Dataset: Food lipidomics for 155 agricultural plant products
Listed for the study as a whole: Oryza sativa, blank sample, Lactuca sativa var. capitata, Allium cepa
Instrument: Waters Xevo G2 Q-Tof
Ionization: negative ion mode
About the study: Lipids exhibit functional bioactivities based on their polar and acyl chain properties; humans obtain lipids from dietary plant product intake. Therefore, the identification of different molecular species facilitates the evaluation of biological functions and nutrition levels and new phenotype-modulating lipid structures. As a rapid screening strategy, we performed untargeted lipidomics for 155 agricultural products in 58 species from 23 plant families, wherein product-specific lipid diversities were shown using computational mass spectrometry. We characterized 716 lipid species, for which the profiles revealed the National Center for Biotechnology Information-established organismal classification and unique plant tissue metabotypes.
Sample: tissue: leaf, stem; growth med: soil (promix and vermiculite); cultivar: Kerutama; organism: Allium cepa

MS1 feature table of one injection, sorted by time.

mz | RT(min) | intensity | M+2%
226.896 | 7.51 | 4.7e2 | -
101.930 | 7.51 | 2.1e2 | -
691.443 | 7.51 | 3.2e2 | -
159.970 | 7.51 | 2.4e2 | -
160.840 | 7.51 | 1.9e2 | -
871.637 | 7.51 | 4.6e2 | -
990.819 | 7.51 | 3.1e2 | -
699.484 | 7.52 | 2.6e2 | -
125.036 | 7.52 | 1.9e2 | -
146.878 | 7.52 | 1.9e2 | -
124.048 | 7.52 | 2.0e2 | -
142.883 | 7.53 | 4.3e2 | -
696.465 | 7.53 | 4.8e2 | -
951.523 | 7.53 | 2.8e2 | -
1012.791 | 7.53 | 2.0e2 | -
113.002 | 7.54 | 2.5e2 | -
102.933 | 7.54 | 2.0e2 | -
976.825 | 7.54 | 7.7e2 | -
871.623 | 7.54 | 5.5e2 | -
162.841 | 7.54 | 1.9e2 | -
937.527 | 7.54 | 5.1e2 | -
673.484 | 7.54 | 2.6e2 | -
724.483 | 7.55 | 5.9e2 | -
432.630 | 7.55 | 3.8e2 | -
672.466 | 7.55 | 6.5e2 | -
1425.993 | 7.55 | 4.0e2 | -
977.843 | 7.55 | 2.9e2 | -
819.539 | 7.55 | 2.0e2 | -
123.057 | 7.56 | 5.3e2 | -
1423.962 | 7.56 | 3.8e2 | -
670.441 | 7.56 | 2.2e2 | -
1446.955 | 7.56 | 4.4e2 | -
842.596 | 7.56 | 4.2e2 | -
990.805 | 7.56 | 3.1e2 | -
226.897 | 7.56 | 2.9e2 | -
148.050 | 7.56 | 2.2e2 | -
694.457 | 7.56 | 2.2e2 | -
725.494 | 7.57 | 1.9e2 | -
1399.986 | 7.57 | 2.9e2 | -
1450.981 | 7.57 | 7.9e2 | -
1445.951 | 7.57 | 7.1e2 | -
938.547 | 7.57 | 6.0e2 | -
871.640 | 7.57 | 5.2e2 | -
159.976 | 7.57 | 3.0e2 | -
1400.956 | 7.57 | 2.0e2 | -
255.826 | 7.58 | 2.5e2 | -
537.437 | 7.58 | 2.0e2 | -
943.758 | 7.58 | 5.5e2 | -
1424.981 | 7.58 | 3.1e2 | -
106.040 | 7.58 | 3.1e2 | -
324.712 | 7.58 | 2.2e2 | -
937.544 | 7.59 | 7.1e2 | -
1021.818 | 7.59 | 4.4e2 | -
722.486 | 7.59 | 3.7e2 | -
1011.804 | 7.59 | 3.7e2 | -
691.436 | 7.59 | 3.6e2 | -
200.863 | 7.59 | 2.4e2 | -
601.484 | 7.59 | 2.4e2 | -
101.934 | 7.59 | 2.3e2 | -
144.883 | 7.60 | 4.4e2 | -
255.819 | 7.60 | 1.9e2 | -
938.532 | 7.60 | 4.4e2 | -
945.779 | 7.60 | 3.6e2 | -
989.778 | 7.60 | 2.8e2 | -
974.816 | 7.61 | 7.6e2 | -
320.717 | 7.61 | 4.4e2 | -
871.636 | 7.61 | 3.4e2 | -
221.844 | 7.61 | 3.5e2 | -
1022.820 | 7.61 | 2.5e2 | -
811.692 | 7.61 | 2.4e2 | -
226.900 | 7.61 | 2.1e2 | -
257.817 | 7.62 | 3.3e2 | -
182.838 | 7.62 | 2.0e2 | -
324.960 | 7.62 | 4.7e2 | -
952.522 | 7.62 | 3.8e2 | -
694.462 | 7.62 | 3.6e2 | -
722.969 | 7.62 | 3.6e2 | -
750.694 | 7.62 | 3.2e2 | -
673.489 | 7.62 | 2.2e2 | -
670.458 | 7.62 | 4.2e2 | -
1443.942 | 7.62 | 3.0e2 | -
201.799 | 7.62 | 2.6e2 | -
1426.005 | 7.62 | 2.3e2 | -
1423.963 | 7.63 | 3.8e2 | -
977.823 | 7.63 | 3.5e2 | -
322.720 | 7.63 | 2.5e2 | -
751.708 | 7.64 | 2.5e2 | -
939.534 | 7.64 | 2.4e2 | -
951.518 | 7.64 | 2.0e2 | -
696.488 | 7.65 | 4.8e2 | -
1014.802 | 7.65 | 3.5e2 | -
144.061 | 7.65 | 3.1e2 | -
197.806 | 7.65 | 8.3e2 | -
938.531 | 7.65 | 3.1e2 | -
255.822 | 7.65 | 3.1e2 | -
1012.800 | 7.65 | 2.4e2 | -
106.044 | 7.65 | 1.9e2 | -
746.603 | 7.65 | 7.4e2 | -
842.599 | 7.65 | 2.9e2 | -
1446.910 | 7.65 | 2.4e2 | -
691.424 | 7.65 | 2.1e2 | -
802.557 | 7.66 | 3.5e2 | -
187.944 | 7.66 | 2.2e2 | -
669.451 | 7.67 | 6.5e2 | -
1450.997 | 7.67 | 3.9e2 | -
672.468 | 7.67 | 5.6e2 | -
127.051 | 7.67 | 4.9e2 | -
871.634 | 7.67 | 3.5e2 | -
1116.896 | 7.67 | 3.0e2 | -
159.975 | 7.67 | 2.0e2 | -
781.672 | 7.68 | 7.6e2 | -
102.929 | 7.68 | 2.0e2 | -
856.617 | 7.68 | 1.9e2 | -
939.534 | 7.69 | 3.6e2 | -
870.616 | 7.69 | 5.6e2 | -
157.934 | 7.69 | 4.3e2 | -
101.934 | 7.69 | 3.7e2 | -
130.039 | 7.69 | 2.1e2 | -
782.696 | 7.70 | 5.8e2 | -
160.841 | 7.70 | 2.4e2 | -
1448.977 | 7.70 | 6.8e2 | -
937.523 | 7.70 | 4.9e2 | -
961.746 | 7.70 | 3.1e2 | -
943.756 | 7.70 | 1.9e2 | -
199.804 | 7.71 | 5.4e2 | -
322.715 | 7.71 | 4.3e2 | -
953.539 | 7.71 | 2.2e2 | -
870.633 | 7.71 | 3.8e2 | -
221.842 | 7.72 | 3.4e2 | -
124.050 | 7.72 | 3.3e2 | -
974.816 | 7.72 | 2.6e2 | -
101.932 | 7.72 | 2.6e2 | -
486.275 | 7.72 | 4.1e2 | -
1449.989 | 7.72 | 3.5e2 | -
162.843 | 7.72 | 2.0e2 | -
670.447 | 7.72 | 2.5e2 | -
969.774 | 7.73 | 5.0e2 | -
1451.990 | 7.73 | 2.7e2 | -
324.725 | 7.74 | 2.6e2 | -
123.052 | 7.75 | 3.2e2 | -
957.782 | 7.75 | 5.1e2 | -
696.463 | 7.75 | 2.4e2 | -
1011.793 | 7.75 | 2.1e2 | -
160.971 | 7.76 | 3.5e2 | -
863.693 | 7.76 | 2.9e2 | -
219.844 | 7.76 | 7.0e2 | -
939.539 | 7.76 | 2.1e2 | -
1445.926 | 7.76 | 2.4e2 | -
862.689 | 7.77 | 4.3e2 | -
870.634 | 7.77 | 4.0e2 | -
617.512 | 7.77 | 3.1e2 | -
1021.826 | 7.77 | 2.9e2 | -
856.596 | 7.77 | 2.9e2 | -
124.051 | 7.77 | 2.7e2 | -
957.771 | 7.77 | 5.0e2 | -
938.547 | 7.77 | 2.2e2 | -
1446.933 | 7.78 | 3.3e2 | -
819.536 | 7.78 | 2.4e2 | -
940.535 | 7.78 | 2.2e2 | -
432.627 | 7.78 | 2.1e2 | -
670.451 | 7.78 | 2.7e2 | -
937.544 | 7.79 | 5.1e2 | -
826.571 | 7.79 | 2.9e2 | -
793.436 | 7.79 | 2.6e2 | -
288.753 | 7.79 | 2.1e2 | -
1447.968 | 7.79 | 5.9e2 | -
976.822 | 7.79 | 4.4e2 | -
957.788 | 7.79 | 3.4e2 | -
947.753 | 7.79 | 2.2e2 | -
673.475 | 7.79 | 2.2e2 | -
109.042 | 7.79 | 8.1e2 | -
101.934 | 7.80 | 2.7e2 | -
751.638 | 7.80 | 5.8e2 | -
160.839 | 7.80 | 4.7e2 | -
1449.966 | 7.80 | 4.7e2 | -
199.803 | 7.80 | 4.4e2 | -
802.570 | 7.80 | 2.2e2 | -
221.842 | 7.81 | 5.2e2 | -
753.717 | 7.81 | 4.7e2 | -
616.501 | 7.82 | 7.7e2 | -
257.817 | 7.82 | 2.0e2 | -
747.605 | 7.83 | 4.4e2 | -
752.715 | 7.84 | 8.0e2 | -
187.946 | 7.84 | 5.6e2 | -
106.040 | 7.84 | 2.9e2 | -
697.612 | 7.85 | 2.2e2 | -
697.489 | 7.86 | 2.6e2 | -
199.808 | 7.86 | 3.6e2 | -
763.597 | 7.88 | 3.0e2 | -
257.821 | 7.88 | 2.6e2 | -
695.476 | 7.88 | 6.4e2 | -
669.453 | 7.88 | 5.0e2 | -
1448.966 | 7.88 | 3.1e2 | -
938.534 | 7.88 | 2.9e2 | -
139.005 | 7.89 | 2.2e2 | -
672.457 | 7.89 | 5.0e2 | -
870.621 | 7.89 | 3.8e2 | -
123.018 | 7.89 | 2.5e2 | -
187.941 | 7.89 | 3.6e2 | -
231.926 | 7.90 | 2.8e2 | -
142.883 | 7.91 | 2.9e2 | -
127.048 | 7.91 | 2.0e2 | -
123.055 | 7.92 | 2.6e2 | -
322.711 | 7.92 | 4.2e2 | -
162.838 | 7.92 | 3.0e2 | -
672.468 | 7.93 | 5.6e2 | -
696.475 | 7.93 | 4.8e2 | -
694.449 | 7.93 | 2.2e2 | -
699.492 | 7.93 | 2.0e2 | -
142.879 | 7.93 | 2.7e2 | -
187.940 | 7.93 | 2.6e2 | -
219.844 | 7.94 | 5.7e2 | -
693.446 | 7.94 | 3.6e2 | -
201.957 | 7.95 | 3.5e2 | -
871.634 | 7.95 | 3.3e2 | -
1449.990 | 7.95 | 6.0e2 | -
670.456 | 7.95 | 4.0e2 | -
961.755 | 7.95 | 2.8e2 | -
1447.969 | 7.96 | 4.5e2 | -
136.052 | 7.96 | 3.0e2 | -
870.624 | 7.96 | 2.8e2 | -
842.587 | 7.96 | 1.9e2 | -
962.773 | 7.97 | 3.0e2 | -
693.458 | 7.97 | 5.6e2 | -
963.785 | 7.97 | 4.6e2 | -
672.480 | 7.97 | 2.0e2 | -
802.550 | 7.97 | 1.9e2 | -
231.934 | 7.97 | 1.9e2 | -
219.847 | 7.98 | 5.6e2 | -
134.036 | 7.98 | 2.8e2 | -
748.613 | 7.98 | 2.4e2 | -
144.881 | 7.98 | 4.0e2 | -
938.545 | 7.98 | 3.0e2 | -
255.825 | 7.98 | 2.2e2 | -
961.768 | 7.99 | 4.6e2 | -
219.844 | 7.99 | 3.9e2 | -
842.565 | 7.99 | 3.8e2 | -
322.713 | 7.99 | 3.6e2 | -
106.043 | 7.99 | 3.7e2 | -
195.811 | 8.00 | 6.2e2 | -
1448.985 | 8.00 | 5.0e2 | -
102.934 | 8.00 | 2.6e2 | -
696.477 | 8.01 | 2.6e2 | -
937.553 | 8.02 | 4.6e2 | -
142.881 | 8.02 | 4.0e2 | -
127.051 | 8.02 | 3.6e2 | -
320.717 | 8.02 | 2.8e2 | -
324.713 | 8.02 | 2.2e2 | -
157.928 | 8.02 | 2.0e2 | -
1446.937 | 8.02 | 1.9e2 | -
197.809 | 8.02 | 7.6e2 | -
1003.855 | 8.02 | 3.4e2 | -
164.836 | 8.02 | 2.8e2 | -
696.467 | 8.03 | 2.7e2 | -
101.931 | 8.03 | 2.4e2 | -
938.529 | 8.03 | 2.2e2 | -
255.824 | 8.03 | 3.5e2 | -
219.842 | 8.04 | 4.5e2 | -
937.532 | 8.04 | 4.0e2 | -
106.039 | 8.04 | 3.0e2 | -
695.468 | 8.04 | 7.6e2 | -
320.721 | 8.04 | 2.3e2 | -
123.053 | 8.05 | 2.3e2 | -
124.053 | 8.05 | 2.7e2 | -
199.805 | 8.06 | 4.0e2 | -
142.881 | 8.06 | 3.7e2 | -
691.443 | 8.06 | 3.6e2 | -
159.977 | 8.07 | 2.4e2 | -
673.486 | 8.08 | 2.4e2 | -
221.841 | 8.08 | 6.0e2 | -
826.559 | 8.08 | 2.4e2 | -
939.541 | 8.09 | 4.3e2 | -
187.942 | 8.09 | 3.7e2 | -
144.884 | 8.10 | 4.0e2 | -
691.429 | 8.11 | 2.0e2 | -
136.052 | 8.11 | 2.0e2 | -
938.536 | 8.12 | 5.8e2 | -
219.845 | 8.12 | 4.7e2 | -
124.049 | 8.12 | 1.9e2 | -
673.486 | 8.12 | 1.9e2 | -
951.510 | 8.13 | 4.4e2 | -
257.823 | 8.13 | 2.9e2 | -
870.606 | 8.13 | 5.4e2 | -
182.839 | 8.13 | 2.9e2 | -
937.525 | 8.13 | 2.4e2 | -
695.457 | 8.13 | 8.4e2 | -
144.880 | 8.14 | 5.7e2 | -
697.484 | 8.14 | 5.0e2 | -
288.755 | 8.14 | 3.0e2 | -
216.909 | 8.14 | 2.7e2 | -
123.054 | 8.15 | 2.4e2 | -
139.007 | 8.15 | 2.2e2 | -
1449.980 | 8.15 | 2.0e2 | -
693.446 | 8.16 | 5.7e2 | -
221.842 | 8.16 | 5.8e2 | -
199.809 | 8.16 | 3.2e2 | -
101.933 | 8.16 | 2.8e2 | -
322.721 | 8.17 | 2.7e2 | -
734.476 | 8.17 | 2.2e2 | -
197.808 | 8.17 | 6.7e2 | -
148.051 | 8.17 | 2.6e2 | -
195.810 | 8.18 | 6.3e2 | -
112.999 | 8.18 | 2.5e2 | -
136.050 | 8.19 | 3.6e2 | -
842.606 | 8.19 | 2.5e2 | -
144.885 | 8.20 | 4.0e2 | -
870.632 | 8.20 | 2.8e2 | -
696.470 | 8.20 | 2.6e2 | -
112.044 | 8.21 | 2.4e2 | -
127.052 | 8.21 | 4.5e2 | -
142.878 | 8.21 | 4.4e2 | -
134.038 | 8.21 | 2.7e2 | -
1448.975 | 8.21 | 2.2e2 | -
938.545 | 8.21 | 2.1e2 | -
137.032 | 8.22 | 3.6e2 | -
110.034 | 8.22 | 2.6e2 | -
669.451 | 8.23 | 7.4e2 | -
197.805 | 8.23 | 7.0e2 | -
199.806 | 8.23 | 4.6e2 | -
673.468 | 8.23 | 2.8e2 | -
221.846 | 8.23 | 2.7e2 | -
670.464 | 8.23 | 2.6e2 | -
871.626 | 8.24 | 5.6e2 | -
691.434 | 8.24 | 2.0e2 | -
128.036 | 8.24 | 1.9e2 | -
195.812 | 8.24 | 7.0e2 | -
1448.940 | 8.24 | 2.6e2 | -
219.846 | 8.25 | 6.5e2 | -
672.464 | 8.25 | 4.1e2 | -
121.041 | 8.25 | 2.2e2 | -
938.563 | 8.25 | 2.3e2 | -
1448.966 | 8.26 | 2.9e2 | -
144.879 | 8.26 | 5.2e2 | -
780.747 | 8.27 | 3.5e2 | -
322.712 | 8.27 | 3.8e2 | -
938.541 | 8.29 | 2.3e2 | -
320.714 | 8.29 | 4.1e2 | -
102.937 | 8.29 | 3.8e2 | -
130.040 | 8.29 | 2.5e2 | -
142.881 | 8.29 | 3.9e2 | -
221.845 | 8.30 | 3.1e2 | -
485.279 | 8.30 | 2.8e2 | -
159.979 | 8.30 | 1.9e2 | -
1447.973 | 8.31 | 2.2e2 | -
160.840 | 8.31 | 2.0e2 | -
106.041 | 8.32 | 3.5e2 | -
938.521 | 8.32 | 3.4e2 | -
673.480 | 8.32 | 2.5e2 | -
231.934 | 8.32 | 2.2e2 | -
1449.974 | 8.32 | 2.0e2 | -
672.472 | 8.33 | 2.7e2 | -
320.710 | 8.33 | 3.1e2 | -
124.052 | 8.34 | 2.7e2 | -
670.453 | 8.34 | 2.2e2 | -
1447.943 | 8.34 | 2.8e2 | -
669.458 | 8.34 | 6.7e2 | -
256.871 | 8.35 | 3.4e2 | -
428.627 | 8.35 | 2.9e2 | -
101.934 | 8.35 | 2.1e2 | -
937.542 | 8.36 | 4.0e2 | -
1448.965 | 8.36 | 2.6e2 | -
261.896 | 8.36 | 2.3e2 | -
115.921 | 8.36 | 2.1e2 | -
672.468 | 8.36 | 4.7e2 | -
137.008 | 8.36 | 3.1e2 | -
1449.929 | 8.36 | 5.0e2 | -
320.721 | 8.36 | 3.4e2 | -
826.555 | 8.36 | 3.1e2 | -
127.051 | 8.36 | 2.6e2 | -
819.527 | 8.37 | 3.1e2 | -
187.941 | 8.37 | 2.9e2 | -
670.451 | 8.38 | 4.0e2 | -
951.505 | 8.38 | 3.0e2 | -
159.979 | 8.38 | 3.5e2 | -
263.889 | 8.38 | 2.1e2 | -
199.806 | 8.39 | 4.4e2 | -
693.437 | 8.39 | 4.2e2 | -
148.053 | 8.39 | 2.7e2 | -
322.963 | 8.39 | 2.2e2 | -
870.623 | 8.39 | 2.5e2 | -
123.058 | 8.40 | 4.1e2 | -
1445.910 | 8.40 | 2.7e2 | -
182.837 | 8.40 | 2.0e2 | -
756.438 | 8.41 | 2.6e2 | -
691.436 | 8.41 | 2.4e2 | -
696.469 | 8.43 | 5.3e2 | -
221.848 | 8.43 | 2.9e2 | -
1000.831 | 8.43 | 2.6e2 | -
139.007 | 8.43 | 2.5e2 | -
136.053 | 8.43 | 2.0e2 | -
758.465 | 8.44 | 2.2e2 | -
322.715 | 8.44 | 7.0e2 | -
693.469 | 8.44 | 4.0e2 | -
669.453 | 8.45 | 7.8e2 | -
694.454 | 8.45 | 3.3e2 | -
870.625 | 8.45 | 3.2e2 | -
144.879 | 8.45 | 3.6e2 | -
691.438 | 8.46 | 2.0e2 | -
693.446 | 8.47 | 4.4e2 | -
951.540 | 8.47 | 2.7e2 | -
